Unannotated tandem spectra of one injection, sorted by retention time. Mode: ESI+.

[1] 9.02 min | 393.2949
strong (>30%): 149.014
medium (5-30%): 121.016 146.946 148.919 150.017 167.028 184.884 185.003 188.101 255.064 298.926
weak (<5%): 91.942 102.873 121.856 145.094 151.049 244.119 273.780 279.115 289.167 337.103 351.178 373.293

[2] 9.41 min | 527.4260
strong (>30%): 527.429
medium (5-30%): 132.092 136.048 147.011 147.040 149.094 174.054 196.860 206.895 207.109 222.909 233.023 234.013 243.269 254.817 281.131 308.696 331.190 365.993 371.160 403.192 415.219 424.199 426.832 466.112 470.159 525.294 525.349

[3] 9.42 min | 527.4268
strong (>30%): 527.430
medium (5-30%): 82.928 87.965 133.078 140.891 157.067 168.020 193.113 203.005 208.884 221.149 227.197 286.143 299.122 315.884 338.122 348.000 359.135 360.779 371.153 383.190 399.164 433.184 441.290 447.975 466.520 525.254 525.347

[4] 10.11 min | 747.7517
strong (>30%): 312.780 314.772 370.739 372.730 374.734 425.738 427.736 428.695 430.693 478.745
medium (5-30%): 173.143 176.061 181.071 282.102 316.777 336.099 367.781 369.773 371.780 376.735 386.817 423.745 481.695 483.699 492.659 510.538 535.034 659.565

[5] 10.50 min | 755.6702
strong (>30%): 372.739 430.695 432.695 434.693 485.694 488.652 490.652 492.653 543.658 546.609
medium (5-30%): 166.088 167.130 196.855 254.821 256.820 270.969 280.329 356.071 373.770 374.741 378.726 419.057 428.698 486.659 487.689 488.727 489.699 544.624

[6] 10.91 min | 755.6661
strong (>30%): 254.818 256.814 376.724 430.692 432.692 434.689 486.657 488.652 490.651 546.606
medium (5-30%): 80.932 146.999 212.042 249.226 258.818 312.777 370.737 372.735 379.288 428.699 436.684 475.245 485.699 487.700 533.320 538.704 540.687 585.012

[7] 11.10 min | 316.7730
strong (>30%): 80.930 91.984 103.997 111.122 119.072 127.099 136.072 140.111 145.020 148.076 175.089 176.053 178.093 196.852 198.860 198.986 201.061 213.110 228.112 237.104 256.115 258.801 261.051 275.130 299.150 315.132 315.182

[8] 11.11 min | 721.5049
strong (>30%): 551.323 685.438
medium (5-30%): 80.930 102.055 186.118 193.101 198.870 199.078 201.918 239.141 249.095 254.815 258.822 297.919 312.797 328.219 349.087 350.120 360.854 371.156 379.254 430.694 495.255 567.651 608.395 665.520 686.449 721.504

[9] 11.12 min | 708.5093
strong (>30%): 495.265 551.324 552.331 607.391 608.393 663.455 664.453
medium (5-30%): 130.147 254.818 256.809 258.812 312.768 343.217 352.930 374.718 395.284 421.301 439.212 453.308 496.267 537.389 543.889 605.106 609.399 649.342 651.051 665.461 708.508

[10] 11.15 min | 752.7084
strong (>30%): 372.736 430.692 432.691 486.655 488.654
medium (5-30%): 138.894 196.860 198.855 254.825 258.816 314.770 321.119 349.974 370.737 374.729 376.734 380.791 427.742 428.699 432.751 434.689 434.742 483.699 485.695 488.765 538.694 552.348 571.346

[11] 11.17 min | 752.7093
strong (>30%): 254.815 314.769 370.734 372.737 374.730 429.734 430.695 432.694 434.688 485.703 486.652 488.656
medium (5-30%): 133.066 258.807 328.748 339.797 364.021 376.733 401.748 425.741 427.735 428.691 431.734 483.692 486.728 487.701 490.652 544.612

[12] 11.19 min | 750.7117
strong (>30%): 374.732 428.698 430.692 432.691
medium (5-30%): 107.959 183.166 211.105 228.169 261.166 314.775 370.739 371.770 372.737 376.732 425.752 427.733 427.803 429.733 434.688 482.733 483.704 485.697 486.651 487.692 488.656 490.710 510.568 511.571

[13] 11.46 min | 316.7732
strong (>30%): 80.933 138.902 148.064 183.062 188.063 190.094 191.077 193.990 198.856 200.852 214.114 215.084 256.116 256.141 256.813 258.111 272.135 273.150 315.080 315.147
medium (5-30%): 82.935 105.021 166.214 188.104 198.992 231.119 278.143 314.216

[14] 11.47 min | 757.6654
strong (>30%): 254.816 430.693 432.692 434.688 488.653 490.652 544.622 546.615
medium (5-30%): 80.932 113.980 149.050 153.057 196.856 198.854 239.234 256.809 258.806 283.265 374.736 428.705 432.217 485.698 486.665 487.686 522.820 543.662 548.608 700.482

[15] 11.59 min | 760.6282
strong (>30%): 256.813 370.735 374.735 430.698 432.693 486.661 490.651 492.653 546.612 548.613 550.611
medium (5-30%): 101.058 200.852 208.024 216.922 241.997 254.815 258.812 283.831 309.837 316.772 392.780 428.702 430.758 436.683 488.657 543.656 544.617

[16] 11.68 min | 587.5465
strong (>30%): 587.546
medium (5-30%): 80.934 96.910 98.056 107.876 120.982 138.894 148.921 151.998 177.083 177.994 205.043 210.952 212.134 224.091 233.019 254.818 256.813 308.944 319.092 327.031 361.106 400.032 428.681 439.199 459.314 459.363 585.541

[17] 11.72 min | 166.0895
strong (>30%): 124.077
medium (5-30%): 81.038 83.046 85.043 94.054 96.056 107.051 108.048 109.072 113.994 121.063 122.071 125.057 125.079 133.067 135.083 151.064

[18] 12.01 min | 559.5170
strong (>30%): 90.964 96.920 119.003 140.893 146.992 147.009 151.994 179.068 198.866 212.831 216.916 219.097 231.164 253.071 256.132 256.809 258.811 260.814 261.125 262.979 283.092 298.927 299.154 320.925 325.184 334.055 341.214 443.029

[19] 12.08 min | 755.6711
strong (>30%): 256.813 372.740 428.701 432.691 434.689 488.655 490.651 544.621
medium (5-30%): 101.072 115.101 138.900 167.053 174.005 200.855 208.887 221.919 255.150 258.816 312.780 320.815 374.731 378.719 430.693 431.717 436.691 485.695 486.659 546.612

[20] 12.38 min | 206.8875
strong (>30%): 150.056
medium (5-30%): 83.865 94.047 102.953 104.031 106.051 108.052 122.082 124.072 124.109 125.077 133.083 137.080 138.092 141.040 146.065 148.080 150.096 159.087 161.097 163.087 164.080 165.091 165.107 177.094 178.090 179.110 190.089

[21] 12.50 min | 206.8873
strong (>30%): 150.056
medium (5-30%): 84.031 91.008 105.056 106.053 107.052 108.068 109.064 119.048 123.062 124.074 125.057 127.928 131.059 145.065 146.053 147.057 148.078 149.004 150.093 164.075 165.122 166.089 168.068 171.087 173.062 187.088 205.129

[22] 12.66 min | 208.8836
strong (>30%): 150.056
medium (5-30%): 83.048 96.894 97.063 107.050 109.065 121.069 123.070 124.078 125.079 132.059 138.050 141.148 148.075 149.065 149.080 149.920 150.090 151.059 165.108 166.121 167.078 168.094 182.091 190.088 191.090 194.086 207.162

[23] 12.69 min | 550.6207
strong (>30%): 196.857 550.625
medium (5-30%): 80.937 82.930 90.022 103.995 119.998 124.078 140.905 147.005 147.993 168.028 169.024 216.921 226.945 227.077 228.914 244.050 256.819 258.806 276.827 280.997 298.338 338.114 347.091 370.989 428.994 547.353

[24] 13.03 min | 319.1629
strong (>30%): 213.106 319.163
medium (5-30%): 82.931 107.048 108.056 124.018 149.091 154.062 162.079 177.104 179.131 211.087 216.105 220.086 221.084 236.096 237.105 237.146 238.102 240.100 250.099 251.144 261.105 262.114 264.120 278.141 279.135 302.123

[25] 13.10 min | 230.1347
strong (>30%): 107.049 124.075 131.051 148.077 149.068 189.104 230.135
medium (5-30%): 83.038 88.883 95.069 104.038 108.056 109.065 115.041 121.063 132.050 133.051 140.066 155.053 157.056 172.075 173.083 174.057 191.118 197.088 200.140 213.106 214.104

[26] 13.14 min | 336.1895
strong (>30%): 296.148 297.145 336.187
medium (5-30%): 107.048 123.081 124.075 128.038 147.080 147.119 158.060 172.076 187.096 189.063 189.107 213.107 227.122 228.148 230.107 230.131 236.098 254.130 254.178 255.135 278.132 295.162 298.139 319.159 334.210

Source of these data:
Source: Porites
Instrument: maXis
Study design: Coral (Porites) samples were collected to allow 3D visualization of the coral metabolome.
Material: coral tissue
Project: 3D Coral Metabolomics
Keywords: coral
